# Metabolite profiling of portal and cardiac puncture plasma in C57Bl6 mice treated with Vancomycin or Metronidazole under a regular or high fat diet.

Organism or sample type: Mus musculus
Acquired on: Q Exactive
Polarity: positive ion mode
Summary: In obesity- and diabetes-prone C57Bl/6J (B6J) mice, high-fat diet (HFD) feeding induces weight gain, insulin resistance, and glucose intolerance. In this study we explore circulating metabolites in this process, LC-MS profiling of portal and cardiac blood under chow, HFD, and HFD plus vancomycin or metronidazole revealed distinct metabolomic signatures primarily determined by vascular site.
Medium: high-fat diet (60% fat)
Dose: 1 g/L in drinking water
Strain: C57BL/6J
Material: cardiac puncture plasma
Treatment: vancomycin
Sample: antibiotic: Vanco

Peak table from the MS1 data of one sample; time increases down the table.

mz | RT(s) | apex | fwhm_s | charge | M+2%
121.039 | 240 | 8.3e5 | 10 | - | -
756.556 | 241 | 1.9e5 | 13 | - | -
267.178 | 241 | 4.8e5 | 13 | - | -
284.204 | 241 | 1.9e5 | 13 | - | -
146.059 | 241 | 6.9e5 | 9 | - | -
253.163 | 244 | 1.9e5 | 12 | - | -
270.189 | 244 | 2.8e5 | 12 | - | -
201.061 | 244 | 2.4e5 | 11 | - | -
107.052 | 245 | 2.3e5 | 11 | - | -
115.045 | 246 | 2.6e5 | 2 | - | -
275.183 | 246 | 2.7e5 | 2 | - | -
229.142 | 246 | 1.9e5 | 2 | - | -
257.173 | 246 | 1.9e5 | 2 | - | -
190.106 | 247 | 7.6e5 | 10 | - | -
194.047 | 247 | 7.2e5 | 9 | - | -
219.075 | 247 | 5.5e5 | 17 | - | -
171.101 | 247 | 2.7e5 | 7 | - | -
116.053 | 247 | 2.1e6 | 2 | - | -
232.189 | 247 | 6.0e5 | 7 | - | -
115.053 | 247 | 4.2e5 | 7 | - | -
369.349 | 247 | 3.9e5 | 5 | - | -
115.045 | 247 | 3.8e5 | 2 | - | -
188.066 | 247 | 3.1e5 | 10 | - | -
225.158 | 247 | 2.9e5 | 8 | - | -
600.464 | 247 | 2.2e5 | 9 | - | -
133.055 | 247 | 5.6e5 | 2 | - | -
128.106 | 247 | 3.5e5 | 9 | - | -
342.246 | 247 | 2.5e5 | 12 | - | -
133.052 | 247 | 1.8e5 | 3 | - | -
91.058 | 248 | 6.3e5 | 7 | - | -
178.052 | 248 | 2.1e5 | 7 | - | -
147.050 | 248 | 2.3e5 | 15 | - | -
265.112 | 248 | 4.1e5 | 5 | - | -
717.158 | 248 | 3.3e5 | 5 | 1 | 40
679.121 | 248 | 2.3e5 | 7 | 1 | 39
496.764 | 248 | 2.3e5 | 6 | - | -
327.137 | 248 | 2.3e5 | 9 | - | -
697.205 | 248 | 2.2e5 | 7 | - | -
155.042 | 248 | 1.1e6 | 6 | 1 | -
616.171 | 248 | 6.9e5 | 9 | - | -
669.174 | 248 | 6.3e5 | 7 | 1 | 39
147.075 | 248 | 5.9e5 | 8 | - | -
128.045 | 248 | 3.2e5 | 8 | - | -
483.791 | 248 | 2.1e5 | 7 | - | -
203.076 | 249 | 4.1e5 | 7 | - | -
228.194 | 249 | 2.8e5 | 13 | - | -
172.096 | 249 | 2.3e5 | 11 | - | -
214.179 | 249 | 1.0e6 | 8 | - | -
134.057 | 249 | 9.4e5 | 7 | - | -
130.158 | 249 | 9.1e5 | 10 | - | -
178.118 | 249 | 7.2e5 | 6 | - | -
664.156 | 249 | 1.9e5 | 5 | - | -
116.046 | 249 | 4.8e5 | 7 | - | -
116.053 | 249 | 2.7e6 | 1 | 1 | -
478.792 | 249 | 8.0e5 | 7 | 1 | -
73.039 | 249 | 4.7e5 | 7 | - | -
86.096 | 249 | 2.6e5 | 1 | - | -
360.066 | 249 | 1.9e5 | 5 | - | -
617.174 | 250 | 2.5e5 | 10 | - | -
171.050 | 250 | 2.0e5 | 6 | - | -
484.785 | 250 | 7.3e5 | 6 | 1 | -
231.071 | 250 | 5.1e5 | 9 | - | -
188.073 | 250 | 5.1e5 | 13 | - | -
505.863 | 250 | 3.8e5 | 9 | - | -
480.789 | 250 | 2.1e6 | 7 | 1 | 100
476.838 | 250 | 9.4e5 | 10 | - | -
658.504 | 250 | 2.2e5 | 9 | - | -
72.044 | 251 | 2.8e5 | 7 | - | -
510.202 | 251 | 2.2e5 | 4 | 1 | -
247.116 | 251 | 3.3e5 | 8 | - | -
194.065 | 251 | 1.1e6 | 10 | - | -
162.054 | 251 | 3.7e5 | 10 | - | -
499.368 | 251 | 1.9e5 | 9 | - | -
267.057 | 251 | 2.5e6 | 7 | 1 | -
133.055 | 251 | 6.0e5 | 3 | - | -
144.065 | 251 | 5.3e5 | 12 | - | -
503.865 | 251 | 4.6e5 | 9 | - | -
104.045 | 251 | 3.1e5 | 11 | - | -
85.039 | 251 | 2.4e5 | 16 | - | -
470.347 | 251 | 2.4e5 | 10 | - | -
441.326 | 251 | 2.3e5 | 9 | - | -
176.091 | 251 | 2.3e5 | 7 | - | -
498.761 | 251 | 2.0e5 | 7 | - | -
123.080 | 251 | 1.9e5 | 12 | - | -
189.061 | 252 | 4.6e5 | 16 | - | -
133.065 | 252 | 4.5e5 | 3 | - | -
146.055 | 252 | 4.3e5 | 10 | - | -
133.067 | 252 | 1.9e5 | 7 | - | -
287.108 | 252 | 8.7e5 | 8 | 1 | -
158.080 | 252 | 8.6e5 | 7 | - | -
174.075 | 252 | 2.8e5 | 14 | - | -
204.085 | 252 | 8.4e5 | 11 | 1 | -
310.183 | 252 | 3.9e5 | 8 | - | -
95.012 | 252 | 3.0e5 | 9 | - | -
503.048 | 252 | 2.6e5 | 41 | - | -
450.045 | 253 | 2.9e5 | 42 | - | -
177.038 | 253 | 8.5e5 | 10 | - | -
159.028 | 253 | 1.9e6 | 10 | 1 | -
501.051 | 253 | 5.9e5 | 37 | - | -
142.021 | 253 | 4.7e5 | 10 | - | -
113.023 | 253 | 2.5e5 | 9 | - | -
282.152 | 254 | 7.1e5 | 8 | 1 | -
218.064 | 254 | 4.6e5 | 9 | - | -
200.054 | 254 | 2.0e5 | 8 | - | -
184.059 | 254 | 9.6e5 | 15 | - | -
314.089 | 254 | 2.3e5 | 8 | - | -
389.053 | 254 | 2.1e5 | 42 | - | -
497.057 | 254 | 6.0e5 | 37 | - | -
495.060 | 254 | 2.2e5 | 38 | - | -
285.045 | 255 | 5.9e5 | 46 | - | -
123.007 | 255 | 2.0e5 | 8 | - | -
499.054 | 255 | 7.8e5 | 44 | - | -
271.090 | 255 | 4.6e5 | 9 | - | -
202.070 | 255 | 9.2e5 | 15 | - | -
196.125 | 255 | 8.0e5 | 11 | - | -
179.044 | 255 | 6.2e5 | 9 | 1 | -
198.075 | 255 | 5.0e5 | 10 | - | -
133.085 | 255 | 3.9e5 | 11 | - | -
217.088 | 255 | 1.9e5 | 10 | - | -
170.969 | 255 | 1.9e5 | 14 | - | -
209.054 | 255 | 2.2e6 | 10 | - | -
298.094 | 255 | 4.0e5 | 8 | - | -
283.173 | 255 | 2.8e5 | 58 | - | -
395.926 | 255 | 2.0e5 | 8 | - | -
177.111 | 256 | 1.8e5 | 11 | - | -
216.085 | 256 | 2.0e6 | 12 | - | -
713.060 | 256 | 1.9e6 | 47 | - | -
715.057 | 256 | 1.6e6 | 47 | - | -
446.051 | 256 | 1.2e6 | 46 | - | -
155.044 | 256 | 8.9e5 | 9 | 1 | -
717.054 | 256 | 8.8e5 | 47 | 1 | 43
709.066 | 256 | 8.2e5 | 49 | - | -
164.037 | 256 | 6.8e5 | 9 | - | -
212.148 | 256 | 6.2e5 | 11 | - | -
264.088 | 256 | 5.2e5 | 9 | - | -
442.057 | 256 | 4.1e5 | 42 | - | -
166.049 | 256 | 3.2e5 | 10 | - | -
395.045 | 256 | 2.5e5 | 42 | - | -
210.058 | 256 | 2.2e5 | 11 | - | -
707.069 | 256 | 2.2e5 | 45 | - | -
217.103 | 256 | 8.9e5 | 9 | 1 | -
248.093 | 256 | 7.7e5 | 9 | 1 | -
374.090 | 256 | 5.7e5 | 8 | 1 | -
712.061 | 258 | 2.0e5 | 31 | - | -
286.101 | 258 | 3.6e5 | 10 | - | -
168.065 | 258 | 2.6e5 | 10 | - | -
448.048 | 258 | 6.9e5 | 47 | - | -
397.924 | 258 | 3.6e5 | 9 | - | -
338.047 | 259 | 1.8e6 | 50 | - | -
711.063 | 259 | 1.6e6 | 47 | - | -
177.042 | 259 | 5.8e5 | 30 | - | -
391.050 | 259 | 4.2e5 | 46 | - | -
242.064 | 259 | 3.7e5 | 9 | 1 | -
283.048 | 259 | 3.7e5 | 32 | - | -
287.042 | 259 | 3.6e5 | 46 | - | -
444.054 | 259 | 1.0e6 | 47 | - | -
336.050 | 259 | 9.1e5 | 49 | - | -
138.054 | 259 | 9.0e5 | 9 | - | -
186.075 | 259 | 7.1e5 | 10 | 1 | -
393.047 | 259 | 4.0e5 | 43 | - | -
399.921 | 259 | 1.8e5 | 9 | - | -
286.074 | 259 | 1.0e6 | 9 | 1 | -
344.225 | 260 | 2.1e5 | 73 | - | -
154.060 | 260 | 6.9e5 | 10 | - | -
169.035 | 261 | 9.3e5 | 9 | - | -
553.055 | 262 | 1.9e5 | 21 | - | -
340.044 | 262 | 1.4e6 | 33 | - | -
285.080 | 262 | 7.3e5 | 10 | - | -
118.086 | 262 | 5.3e5 | 5 | 1 | -
127.111 | 262 | 4.8e5 | 13 | - | -
334.073 | 262 | 3.0e5 | 6 | - | -
714.058 | 262 | 2.2e5 | 32 | - | -
153.040 | 262 | 1.4e6 | 10 | 1 | -
179.039 | 262 | 6.0e5 | 31 | - | -
342.042 | 262 | 5.6e5 | 49 | - | -
263.101 | 262 | 3.8e5 | 12 | - | -
463.339 | 262 | 2.3e5 | 9 | 2 | -
181.036 | 263 | 1.9e5 | 30 | - | -
492.360 | 263 | 2.4e5 | 10 | - | -
253.163 | 264 | 4.4e5 | 7 | 1 | -
554.053 | 264 | 2.1e5 | 19 | - | -
261.088 | 264 | 3.2e5 | 29 | - | -
270.189 | 264 | 2.1e5 | 6 | - | -
302.068 | 265 | 4.2e5 | 12 | - | -
113.034 | 265 | 3.4e5 | 7 | - | -
552.057 | 266 | 2.1e5 | 29 | - | -
130.060 | 266 | 1.7e6 | 5 | - | -
130.158 | 266 | 1.6e6 | 17 | - | -
102.066 | 266 | 8.7e5 | 1 | - | -
328.230 | 266 | 3.3e5 | 7 | - | -
174.069 | 266 | 2.9e5 | 7 | - | -
93.036 | 266 | 2.2e6 | 2 | - | -
130.060 | 267 | 1.5e6 | 2 | - | -
102.066 | 267 | 1.2e6 | 1 | - | -
274.120 | 268 | 3.6e5 | 6 | - | -
121.071 | 268 | 1.3e6 | 5 | 1 | -
83.060 | 268 | 3.8e5 | 11 | - | -
102.066 | 269 | 1.3e6 | 4 | 1 | -
93.036 | 269 | 2.5e6 | 4 | 1 | 5
474.203 | 269 | 6.1e5 | 4 | 1 | 4
